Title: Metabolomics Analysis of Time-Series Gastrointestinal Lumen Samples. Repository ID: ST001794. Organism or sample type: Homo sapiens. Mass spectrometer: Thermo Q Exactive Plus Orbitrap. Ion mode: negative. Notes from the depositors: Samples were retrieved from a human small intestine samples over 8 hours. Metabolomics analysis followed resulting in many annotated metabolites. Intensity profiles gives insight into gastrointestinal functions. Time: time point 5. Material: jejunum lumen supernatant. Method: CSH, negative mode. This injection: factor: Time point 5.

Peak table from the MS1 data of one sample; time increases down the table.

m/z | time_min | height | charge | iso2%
281.2477 | 12.30 | 2.6e5 | - | -
365.2660 | 12.30 | 2.4e5 | - | -
577.4134 | 12.30 | 2.1e5 | - | -
141.0090 | 12.30 | 1.6e5 | - | -
425.3376 | 12.30 | 1.3e5 | - | -
135.0437 | 12.30 | 1.3e5 | - | -
300.1255 | 12.30 | 1.2e5 | - | -
409.3046 | 12.30 | 1.0e5 | - | -
411.2704 | 12.30 | 8.0e4 | - | -
172.0965 | 12.31 | 3.0e5 | - | -
135.0343 | 12.32 | 2.3e5 | - | -
212.0513 | 12.32 | 2.1e5 | - | -
140.9859 | 12.32 | 1.9e5 | - | -
338.9361 | 12.32 | 1.4e5 | - | -
240.1597 | 12.32 | 1.3e5 | - | -
233.1540 | 12.33 | 1.2e5 | - | -
255.1528 | 12.34 | 1.7e5 | - | -
284.2668 | 12.35 | 5.0e5 | - | -
372.2744 | 12.35 | 2.3e5 | - | -
136.9897 | 12.35 | 2.2e5 | - | -
482.3320 | 12.35 | 1.4e5 | - | -
285.9990 | 12.35 | 1.2e5 | - | -
135.0343 | 12.35 | 2.7e5 | - | -
411.2864 | 12.35 | 2.3e5 | - | -
212.9267 | 12.35 | 2.2e5 | - | -
211.2260 | 12.35 | 2.2e5 | - | -
241.1059 | 12.35 | 1.4e5 | - | -
287.1969 | 12.35 | 1.2e5 | - | -
212.1052 | 12.35 | 9.7e4 | - | -
226.1440 | 12.35 | 6.8e4 | - | -
268.1158 | 12.36 | 1.3e5 | - | -
242.1752 | 12.36 | 1.2e5 | - | -
174.1121 | 12.37 | 1.5e5 | - | -
181.0526 | 12.37 | 1.5e5 | - | -
389.2898 | 12.37 | 1.5e5 | - | -
1370.1306 | 12.37 | 1.1e5 | - | -
146.9644 | 12.37 | 7.0e4 | - | -
1025.9615 | 12.38 | 6.7e5 | 1 | 29
356.2797 | 12.38 | 3.0e5 | - | -
352.2120 | 12.38 | 1.9e5 | - | -
252.9463 | 12.38 | 7.2e4 | - | -
212.0960 | 12.38 | 2.7e5 | - | -
151.0386 | 12.38 | 1.5e5 | - | -
363.2559 | 12.38 | 1.1e5 | - | -
348.2301 | 12.39 | 1.5e5 | - | -
326.1865 | 12.39 | 1.5e5 | - | -
357.2826 | 12.40 | 1.7e5 | - | -
256.2353 | 12.41 | 5.0e5 | - | -
171.1377 | 12.41 | 3.5e5 | - | -
184.0965 | 12.41 | 1.6e5 | - | -
354.2641 | 12.41 | 1.5e5 | - | -
140.1065 | 12.41 | 1.3e5 | - | -
187.0961 | 12.41 | 1.2e5 | - | -
232.1695 | 12.41 | 1.6e5 | - | -
137.0341 | 12.41 | 1.2e5 | - | -
236.1040 | 12.41 | 1.1e5 | - | -
168.0288 | 12.41 | 1.1e5 | - | -
196.0239 | 12.42 | 1.7e5 | - | -
214.0799 | 12.43 | 8.2e5 | - | -
227.2007 | 12.43 | 2.4e5 | - | -
435.3405 | 12.43 | 1.6e5 | - | -
371.2356 | 12.43 | 1.1e5 | - | -
270.9418 | 12.43 | 1.1e5 | - | -
292.1909 | 12.43 | 1.0e5 | - | -
297.1520 | 12.44 | 2.9e5 | - | -
141.0088 | 12.44 | 1.3e5 | - | -
213.0202 | 12.44 | 1.3e5 | - | -
312.1711 | 12.44 | 1.3e5 | - | -
819.6379 | 12.44 | 1.3e5 | - | -
1371.1330 | 12.44 | 1.2e5 | - | -
364.2250 | 12.44 | 1.1e5 | - | -
283.2544 | 12.44 | 6.9e4 | - | -
155.0699 | 12.44 | 6.8e4 | - | -
198.0466 | 12.45 | 1.4e5 | - | -
212.0517 | 12.45 | 1.9e5 | - | -
146.0232 | 12.45 | 1.3e5 | - | -
115.9191 | 12.46 | 1.3e5 | - | -
203.0314 | 12.46 | 1.1e5 | - | -
137.0260 | 12.47 | 1.6e5 | - | -
324.9207 | 12.48 | 1.1e5 | - | -
263.9491 | 12.48 | 2.9e5 | - | -
123.0106 | 12.48 | 2.2e5 | - | -
160.0964 | 12.48 | 1.5e5 | - | -
304.2089 | 12.48 | 1.2e5 | - | -
185.1169 | 12.48 | 1.1e5 | - | -
211.9281 | 12.49 | 4.5e5 | - | -
294.1785 | 12.49 | 2.9e5 | - | -
143.9899 | 12.49 | 1.7e5 | - | -
186.1124 | 12.50 | 7.1e5 | - | -
370.2428 | 12.50 | 1.9e5 | - | -
213.9250 | 12.50 | 1.5e5 | - | -
328.1674 | 12.50 | 1.2e5 | - | -
322.0212 | 12.50 | 1.1e5 | - | -
199.1693 | 12.52 | 1.9e5 | - | -
150.0004 | 12.52 | 1.0e5 | - | -
212.0484 | 12.52 | 1.3e5 | - | -
226.1439 | 12.52 | 1.3e5 | - | -
236.1042 | 12.52 | 1.1e5 | - | -
121.0279 | 12.53 | 3.8e5 | - | -
135.0343 | 12.53 | 1.8e5 | - | -
